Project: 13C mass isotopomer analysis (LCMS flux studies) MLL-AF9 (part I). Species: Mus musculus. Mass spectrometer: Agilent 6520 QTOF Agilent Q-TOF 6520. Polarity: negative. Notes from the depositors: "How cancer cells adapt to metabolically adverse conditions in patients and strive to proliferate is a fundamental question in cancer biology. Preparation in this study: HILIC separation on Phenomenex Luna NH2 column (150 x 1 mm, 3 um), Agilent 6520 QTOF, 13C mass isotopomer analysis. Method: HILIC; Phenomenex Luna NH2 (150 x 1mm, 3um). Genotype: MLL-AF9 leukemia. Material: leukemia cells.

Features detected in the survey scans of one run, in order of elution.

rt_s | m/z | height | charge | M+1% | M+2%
277 | 825.561 | 1.1e3 | - | - | -
277 | 133.992 | 1.1e3 | - | - | -
278 | 211.095 | 3.6e3 | - | - | -
278 | 345.101 | 2.0e3 | - | - | -
278 | 331.099 | 1.3e3 | - | - | -
278 | 275.051 | 1.2e3 | - | - | -
280 | 661.539 | 2.8e3 | - | - | -
280 | 159.102 | 2.0e3 | - | - | -
280 | 147.042 | 1.5e3 | - | - | -
281 | 165.072 | 2.3e3 | - | - | -
281 | 171.100 | 1.6e3 | - | - | -
282 | 321.075 | 1.4e3 | - | - | -
282 | 527.317 | 1.3e3 | - | - | -
283 | 762.585 | 2.0e3 | - | - | -
284 | 544.448 | 2.2e3 | 1 | 43 | -
284 | 389.300 | 1.8e3 | - | - | -
284 | 819.531 | 1.6e3 | - | - | -
284 | 786.514 | 1.3e3 | - | - | -
285 | 621.289 | 1.9e3 | - | - | -
285 | 347.087 | 1.2e3 | - | - | -
285 | 227.200 | 1.1e3 | - | - | -
286 | 491.340 | 3.9e3 | - | - | -
287 | 886.546 | 1.8e3 | - | - | -
287 | 147.045 | 1.7e3 | - | - | -
288 | 165.074 | 2.1e3 | - | - | -
288 | 825.556 | 1.3e3 | - | - | -
289 | 291.097 | 1.4e3 | - | - | -
290 | 345.095 | 1.8e3 | - | - | -
290 | 176.044 | 1.2e3 | - | - | -
292 | 145.086 | 2.6e3 | - | - | -
292 | 468.151 | 2.0e3 | - | - | -
292 | 396.086 | 1.4e3 | - | - | -
292 | 546.125 | 1.2e3 | - | - | -
293 | 61.988 | 2.2e3 | - | - | -
293 | 171.137 | 2.0e3 | - | - | -
293 | 390.824 | 1.2e3 | - | - | -
294 | 379.081 | 1.4e3 | - | - | -
294 | 770.538 | 1.3e3 | - | - | -
294 | 810.525 | 1.2e3 | - | - | -
295 | 886.560 | 2.0e3 | - | - | -
295 | 753.539 | 1.9e3 | - | - | -
295 | 792.536 | 1.4e3 | - | - | -
296 | 797.528 | 3.7e3 | - | - | -
296 | 129.091 | 2.9e3 | - | - | -
296 | 662.226 | 1.3e3 | 1 | 63 | -
298 | 619.288 | 3.4e3 | 1 | 46 | -
298 | 688.545 | 2.2e3 | - | - | -
298 | 275.054 | 1.3e3 | - | - | -
298 | 688.609 | 1.2e3 | - | - | -
299 | 842.539 | 1.9e3 | - | - | -
299 | 675.495 | 1.8e3 | - | - | -
300 | 798.533 | 2.0e3 | - | - | -
300 | 724.508 | 1.9e3 | 1 | 65 | -
301 | 597.303 | 4.3e3 | - | - | -
302 | 674.483 | 1.3e3 | - | - | -
303 | 751.532 | 3.8e3 | - | - | -
303 | 723.507 | 2.3e3 | - | - | -
304 | 752.540 | 3.2e3 | - | - | -
305 | 148.043 | 3.4e3 | - | - | -
305 | 585.337 | 3.2e3 | - | - | -
305 | 809.516 | 3.1e3 | 1 | 41 | 26
305 | 570.465 | 2.8e3 | - | - | -
305 | 572.464 | 1.5e3 | - | - | -
305 | 810.515 | 1.4e3 | - | - | -
305 | 193.053 | 1.2e3 | - | - | -
306 | 601.324 | 2.8e3 | - | - | -
306 | 289.059 | 1.9e3 | - | - | -
306 | 598.307 | 1.8e3 | - | - | -
306 | 754.547 | 1.7e3 | 1 | 74 | -
307 | 179.055 | 3.3e3 | - | - | -
307 | 836.534 | 3.3e3 | - | - | -
307 | 501.415 | 2.2e3 | - | - | -
307 | 702.523 | 1.7e3 | - | - | -
307 | 523.110 | 1.1e3 | - | - | -
309 | 763.578 | 3.0e3 | - | - | -
309 | 781.502 | 1.9e3 | 1 | 54 | -
309 | 571.466 | 1.2e3 | - | - | -
310 | 595.287 | 2.2e3 | 1 | 36 | -
310 | 572.292 | 1.7e3 | 1 | 40 | -
310 | 141.016 | 1.3e3 | - | - | -
310 | 255.113 | 1.2e3 | - | - | -
311 | 840.544 | 4.0e3 | - | - | -
311 | 445.128 | 2.0e3 | - | - | -
311 | 331.100 | 1.4e3 | - | - | -
311 | 799.531 | 1.4e3 | - | - | -
311 | 744.546 | 1.3e3 | - | - | -
312 | 800.545 | 3.3e3 | 1 | 65 | -
312 | 795.514 | 2.0e3 | - | - | -
312 | 824.571 | 1.9e3 | - | - | -
312 | 401.048 | 1.3e3 | - | - | -
313 | 743.549 | 1.6e3 | - | - | -
313 | 830.287 | 1.3e3 | - | - | -
314 | 778.531 | 3.5e3 | 1 | 49 | 43
314 | 125.017 | 2.2e3 | - | - | -
314 | 169.007 | 1.5e3 | - | - | -
314 | 703.515 | 1.5e3 | - | - | -
314 | 388.132 | 1.3e3 | - | - | -
314 | 770.530 | 1.2e3 | - | - | -
315 | 619.436 | 1.4e3 | - | - | -
315 | 423.093 | 1.3e3 | - | - | -
315 | 586.335 | 1.2e3 | - | - | -
316 | 480.370 | 2.2e3 | - | - | -
316 | 823.579 | 1.4e3 | - | - | -
317 | 379.085 | 2.4e3 | - | - | -
317 | 887.597 | 2.0e3 | - | - | -
318 | 208.934 | 2.6e3 | - | - | -
318 | 796.534 | 1.4e3 | - | - | -
318 | 828.560 | 1.4e3 | 1 | 53 | -
318 | 760.551 | 1.2e3 | - | - | -
318 | 216.037 | 1.2e3 | - | - | -
319 | 764.560 | 2.8e3 | - | - | -
319 | 841.550 | 2.3e3 | - | - | -
319 | 850.610 | 1.5e3 | - | - | -
319 | 699.498 | 1.3e3 | - | - | -
320 | 620.476 | 2.1e3 | 1 | 48 | -
320 | 829.286 | 1.8e3 | - | - | -
320 | 389.303 | 1.6e3 | - | - | -
320 | 862.639 | 1.3e3 | - | - | -
320 | 821.641 | 1.2e3 | - | - | -
320 | 396.276 | 1.2e3 | - | - | -
321 | 688.577 | 2.0e3 | - | - | -
321 | 321.082 | 1.2e3 | - | - | -
322 | 826.562 | 2.2e3 | - | - | -
322 | 228.080 | 1.5e3 | - | - | -
323 | 274.051 | 2.0e3 | - | - | -
323 | 330.080 | 1.6e3 | - | - | -
323 | 669.603 | 1.3e3 | - | - | -
323 | 286.911 | 1.3e3 | - | - | -
324 | 687.568 | 3.6e3 | - | - | -
324 | 777.550 | 2.5e3 | - | - | -
324 | 864.581 | 1.3e3 | 1 | 69 | -
325 | 831.285 | 1.3e3 | - | - | -
325 | 572.470 | 1.1e3 | - | - | -
326 | 866.560 | 1.9e3 | - | - | -
326 | 329.092 | 1.7e3 | - | - | -
326 | 696.177 | 1.6e3 | - | - | -
326 | 805.551 | 1.2e3 | - | - | -
327 | 312.907 | 2.0e3 | - | - | -
328 | 677.545 | 2.0e3 | - | - | -
328 | 326.033 | 1.8e3 | - | - | -
329 | 597.479 | 3.0e3 | - | - | -
329 | 821.545 | 2.2e3 | - | - | -
329 | 289.058 | 1.7e3 | - | - | -
329 | 671.623 | 1.4e3 | - | - | -
329 | 516.149 | 1.3e3 | - | - | -
330 | 872.544 | 2.8e3 | - | - | -
330 | 208.933 | 2.7e3 | - | - | -
331 | 232.924 | 2.9e3 | - | - | -
331 | 821.642 | 1.5e3 | - | - | -
331 | 780.552 | 1.3e3 | - | - | -
331 | 365.252 | 1.1e3 | - | - | -
332 | 345.090 | 2.9e3 | - | - | -
332 | 689.568 | 2.3e3 | - | - | -
332 | 261.056 | 2.1e3 | - | - | -
332 | 445.226 | 1.3e3 | - | - | -
332 | 713.496 | 1.2e3 | - | - | -
333 | 330.919 | 2.0e3 | - | - | -
333 | 794.549 | 1.9e3 | - | - | -
333 | 695.500 | 1.4e3 | - | - | -
333 | 286.911 | 1.3e3 | - | - | -
333 | 698.572 | 1.2e3 | - | - | -
334 | 465.150 | 3.9e3 | - | - | -
334 | 688.603 | 2.0e3 | - | - | -
334 | 686.478 | 1.5e3 | - | - | -
334 | 198.953 | 1.5e3 | - | - | -
334 | 523.108 | 1.4e3 | - | - | -
334 | 504.097 | 1.2e3 | - | - | -
335 | 749.536 | 3.4e3 | - | - | -
335 | 712.493 | 2.7e3 | - | - | -
335 | 598.478 | 2.2e3 | - | - | -
335 | 257.924 | 1.6e3 | - | - | -
335 | 321.080 | 1.2e3 | - | - | -
336 | 803.559 | 2.4e3 | - | - | -
336 | 850.626 | 1.3e3 | - | - | -
337 | 642.586 | 1.2e3 | - | - | -
338 | 248.043 | 1.7e3 | - | - | -
338 | 801.565 | 1.6e3 | - | - | -
338 | 466.150 | 1.4e3 | - | - | -
338 | 639.208 | 1.4e3 | - | - | -
338 | 259.920 | 1.3e3 | - | - | -
338 | 746.532 | 1.3e3 | - | - | -
339 | 443.235 | 2.7e3 | - | - | -
340 | 804.551 | 2.5e3 | - | - | -
340 | 271.150 | 1.4e3 | - | - | -
340 | 210.931 | 1.3e3 | - | - | -
340 | 873.545 | 1.2e3 | - | - | -
341 | 391.287 | 2.3e3 | - | - | -
341 | 580.080 | 1.3e3 | - | - | -
341 | 719.441 | 1.3e3 | - | - | -
342 | 389.303 | 1.8e3 | - | - | -
342 | 559.467 | 1.5e3 | - | - | -
342 | 754.560 | 1.4e3 | - | - | -
344 | 198.953 | 1.5e3 | - | - | -
345 | 666.596 | 2.8e3 | - | - | -
345 | 242.175 | 2.7e3 | - | - | -
345 | 826.550 | 1.8e3 | - | - | -
345 | 799.533 | 1.5e3 | - | - | -
345 | 672.616 | 1.4e3 | 1 | 56 | -
345 | 713.503 | 1.4e3 | - | - | -
345 | 504.098 | 1.4e3 | - | - | -
346 | 232.922 | 2.6e3 | - | - | -
346 | 329.091 | 2.0e3 | - | - | -
346 | 388.132 | 1.3e3 | - | - | -
346 | 669.609 | 1.2e3 | - | - | -
346 | 347.089 | 1.2e3 | - | - | -
346 | 286.103 | 1.1e3 | - | - | -
347 | 331.096 | 1.3e3 | - | - | -
348 | 321.077 | 1.3e3 | - | - | -
348 | 703.537 | 1.2e3 | - | - | -
349 | 845.557 | 4.1e3 | - | - | -
349 | 743.528 | 3.4e3 | 1 | 54 | 39
349 | 753.551 | 1.4e3 | - | - | -
349 | 401.049 | 1.4e3 | - | - | -
349 | 837.626 | 1.2e3 | - | - | -
350 | 642.586 | 1.3e3 | - | - | -
350 | 850.621 | 1.2e3 | - | - | -
351 | 670.619 | 3.2e3 | - | - | -
351 | 831.285 | 1.2e3 | - | - | -
351 | 729.558 | 1.1e3 | - | - | -
352 | 558.465 | 4.0e3 | - | - | -
352 | 465.151 | 3.7e3 | - | - | -
352 | 359.115 | 1.3e3 | - | - | -
352 | 370.242 | 1.2e3 | - | - | -
352 | 642.580 | 1.1e3 | 1 | 55 | -
353 | 466.147 | 1.3e3 | - | - | -
354 | 677.546 | 2.6e3 | - | - | -
354 | 676.500 | 1.5e3 | - | - | -
354 | 703.527 | 1.4e3 | - | - | -
355 | 824.478 | 2.0e3 | 1 | 47 | -
356 | 695.174 | 2.5e3 | - | - | -
356 | 445.131 | 2.5e3 | - | - | -
356 | 581.075 | 2.0e3 | - | - | -
356 | 331.102 | 1.3e3 | - | - | -
356 | 690.616 | 1.3e3 | - | - | -
357 | 503.096 | 3.4e3 | - | - | -
357 | 667.598 | 1.6e3 | - | - | -
357 | 329.092 | 1.4e3 | - | - | -
358 | 847.540 | 3.9e3 | - | - | -
358 | 171.138 | 1.9e3 | - | - | -
358 | 517.147 | 1.5e3 | - | - | -
359 | 688.613 | 2.0e3 | - | - | -
359 | 515.278 | 1.9e3 | 1 | 50 | -
359 | 559.468 | 1.7e3 | - | - | -
359 | 784.547 | 1.6e3 | - | - | -
360 | 702.534 | 2.3e3 | - | - | -
360 | 560.464 | 1.8e3 | 1 | 46 | -
360 | 705.539 | 1.2e3 | - | - | -
362 | 662.545 | 2.6e3 | - | - | -
362 | 849.654 | 2.1e3 | - | - | -
362 | 744.535 | 1.8e3 | - | - | -
362 | 671.625 | 1.4e3 | - | - | -
362 | 517.274 | 1.2e3 | - | - | -
363 | 733.556 | 2.7e3 | - | - | -
363 | 443.234 | 2.3e3 | - | - | -
363 | 804.565 | 1.4e3 | - | - | -
363 | 323.104 | 1.2e3 | - | - | -
364 | 274.052 | 1.9e3 | - | - | -
364 | 128.034 | 1.2e3 | - | - | -
365 | 619.439 | 1.5e3 | - | - | -
365 | 772.541 | 1.3e3 | - | - | -
365 | 293.174 | 1.2e3 | - | - | -
366 | 707.529 | 1.4e3 | - | - | -
366 | 826.472 | 1.4e3 | - | - | -
366 | 754.557 | 1.3e3 | - | - | -
366 | 690.623 | 1.1e3 | - | - | -
367 | 847.647 | 2.8e3 | - | - | -
367 | 391.286 | 2.4e3 | - | - | -
367 | 209.067 | 1.4e3 | - | - | -
368 | 848.636 | 2.7e3 | - | - | -
368 | 671.620 | 1.5e3 | - | - | -
368 | 679.546 | 1.5e3 | - | - | -
369 | 634.495 | 1.3e3 | - | - | -
370 | 866.587 | 2.1e3 | 1 | 56 | -
370 | 590.485 | 1.2e3 | 1 | 47 | -
371 | 227.200 | 1.3e3 | - | - | -
372 | 610.486 | 3.0e3 | - | - | -
372 | 821.634 | 1.6e3 | - | - | -
372 | 329.093 | 1.5e3 | - | - | -
372 | 762.543 | 1.5e3 | - | - | -
373 | 668.602 | 2.5e3 | - | - | -
374 | 848.647 | 2.5e3 | - | - | -
374 | 128.034 | 1.2e3 | - | - | -
375 | 820.631 | 2.6e3 | - | - | -
375 | 321.073 | 1.2e3 | - | - | -
377 | 588.477 | 1.5e3 | - | - | -
377 | 850.646 | 1.4e3 | - | - | -
377 | 611.489 | 1.3e3 | 1 | 45 | -
378 | 744.541 | 1.3e3 | - | - | -
378 | 274.054 | 1.2e3 | - | - | -
379 | 911.563 | 3.8e3 | - | - | -
379 | 845.567 | 2.7e3 | - | - | -
379 | 687.608 | 2.4e3 | - | - | -
379 | 830.288 | 1.2e3 | - | - | -
380 | 345.091 | 2.3e3 | 1 | 26 | -
380 | 696.176 | 1.6e3 | - | - | -
381 | 773.153 | 1.3e3 | 1 | 64 | -
382 | 702.523 | 1.3e3 | - | - | -
383 | 824.484 | 1.2e3 | - | - | -
384 | 912.568 | 2.4e3 | - | - | -
385 | 672.614 | 1.4e3 | - | - | -
385 | 331.099 | 1.2e3 | - | - | -
386 | 271.099 | 3.2e3 | - | - | -
386 | 838.546 | 2.7e3 | - | - | -
386 | 131.053 | 1.8e3 | - | - | -
389 | 391.287 | 2.2e3 | 1 | 29 | -
389 | 702.533 | 1.3e3 | - | - | -
389 | 588.476 | 1.3e3 | - | - | -
389 | 141.015 | 1.3e3 | - | - | -
389 | 516.152 | 1.2e3 | - | - | -
390 | 844.573 | 2.1e3 | - | - | -
390 | 321.074 | 1.3e3 | - | - | -
391 | 347.087 | 1.2e3 | - | - | -
392 | 465.156 | 4.5e3 | - | - | -
392 | 128.034 | 2.0e3 | - | - | -
392 | 943.510 | 1.8e3 | 1 | 58 | -
394 | 193.064 | 1.2e3 | - | - | -
395 | 407.157 | 1.3e3 | - | - | -
395 | 826.554 | 1.3e3 | - | - | -
395 | 702.526 | 1.2e3 | - | - | -
396 | 268.076 | 4.1e3 | - | - | -
396 | 740.523 | 2.1e3 | - | - | -
396 | 217.034 | 1.6e3 | - | - | -
396 | 762.532 | 1.2e3 | - | - | -
397 | 811.525 | 2.0e3 | - | - | -
398 | 303.050 | 3.0e3 | - | - | -
398 | 821.538 | 2.6e3 | - | - | -
398 | 130.993 | 1.6e3 | - | - | -
398 | 129.090 | 1.4e3 | - | - | -
398 | 270.084 | 1.2e3 | - | - | -
400 | 285.098 | 3.7e3 | - | - | -
400 | 889.594 | 2.1e3 | - | - | -
400 | 269.079 | 2.0e3 | - | - | -
400 | 517.149 | 1.5e3 | - | - | -
400 | 401.049 | 1.5e3 | - | - | -
401 | 271.097 | 3.8e3 | - | - | -
401 | 479.173 | 1.5e3 | - | - | -
401 | 321.077 | 1.2e3 | - | - | -
402 | 850.494 | 2.8e3 | - | - | -
402 | 171.137 | 2.2e3 | - | - | -
402 | 359.114 | 1.6e3 | - | - | -
403 | 135.032 | 2.7e3 | - | - | -
404 | 289.060 | 2.1e3 | - | - | -
404 | 305.049 | 1.5e3 | - | - | -
404 | 850.631 | 1.4e3 | - | - | -
405 | 599.231 | 2.8e3 | - | - | -
406 | 326.037 | 1.7e3 | - | - | -
406 | 580.082 | 1.1e3 | - | - | -
407 | 321.074 | 1.4e3 | - | - | -
408 | 600.232 | 1.5e3 | - | - | -
408 | 407.159 | 1.2e3 | - | - | -
409 | 852.498 | 2.3e3 | - | - | -
410 | 843.587 | 3.9e3 | - | - | -
411 | 323.102 | 1.6e3 | - | - | -
414 | 677.539 | 2.1e3 | - | - | -
414 | 121.029 | 2.0e3 | - | - | -
414 | 271.152 | 1.3e3 | - | - | -
414 | 676.482 | 1.2e3 | - | - | -
414 | 845.593 | 1.2e3 | - | - | -
415 | 406.158 | 3.3e3 | - | - | -
415 | 305.052 | 1.6e3 | - | - | -
415 | 826.571 | 1.5e3 | - | - | -
416 | 821.551 | 3.7e3 | - | - | -
416 | 851.497 | 1.5e3 | - | - | -
416 | 728.542 | 1.2e3 | - | - | -
417 | 207.068 | 4.5e3 | - | - | -
417 | 268.075 | 3.4e3 | - | - | -
417 | 235.180 | 1.8e3 | - | - | -
417 | 491.386 | 1.6e3 | - | - | -
417 | 197.081 | 1.3e3 | - | - | -
418 | 129.091 | 1.6e3 | - | - | -
418 | 248.041 | 1.4e3 | - | - | -
418 | 407.153 | 1.3e3 | - | - | -
419 | 762.517 | 2.1e3 | - | - | -
419 | 275.105 | 1.5e3 | - | - | -
419 | 280.984 | 1.3e3 | - | - | -
420 | 268.077 | 2.7e3 | - | - | -
420 | 800.538 | 1.7e3 | - | - | -
420 | 748.536 | 1.6e3 | - | - | -
422 | 177.026 | 1.7e3 | - | - | -
422 | 389.305 | 1.5e3 | - | - | -
422 | 788.540 | 1.3e3 | - | - | -
423 | 345.093 | 2.6e3 | - | - | -
423 | 289.060 | 2.0e3 | - | - | -
423 | 176.043 | 1.3e3 | - | - | -
423 | 639.208 | 1.2e3 | - | - | -
424 | 748.530 | 1.4e3 | - | - | -
424 | 679.537 | 1.2e3 | - | - | -
425 | 849.652 | 2.6e3 | - | - | -
425 | 391.287 | 2.4e3 | - | - | -
425 | 693.324 | 2.3e3 | 1 | 53 | -
426 | 525.143 | 1.3e3 | - | - | -
426 | 865.566 | 1.2e3 | 1 | 63 | -
426 | 679.547 | 1.2e3 | - | - | -
427 | 406.168 | 2.4e3 | - | - | -
427 | 130.991 | 1.4e3 | - | - | -
428 | 173.117 | 1.5e3 | - | - | -
428 | 523.109 | 1.2e3 | - | - | -
428 | 463.215 | 1.2e3 | - | - | -
428 | 919.509 | 1.2e3 | 1 | 48 | -
428 | 763.526 | 1.1e3 | - | - | -
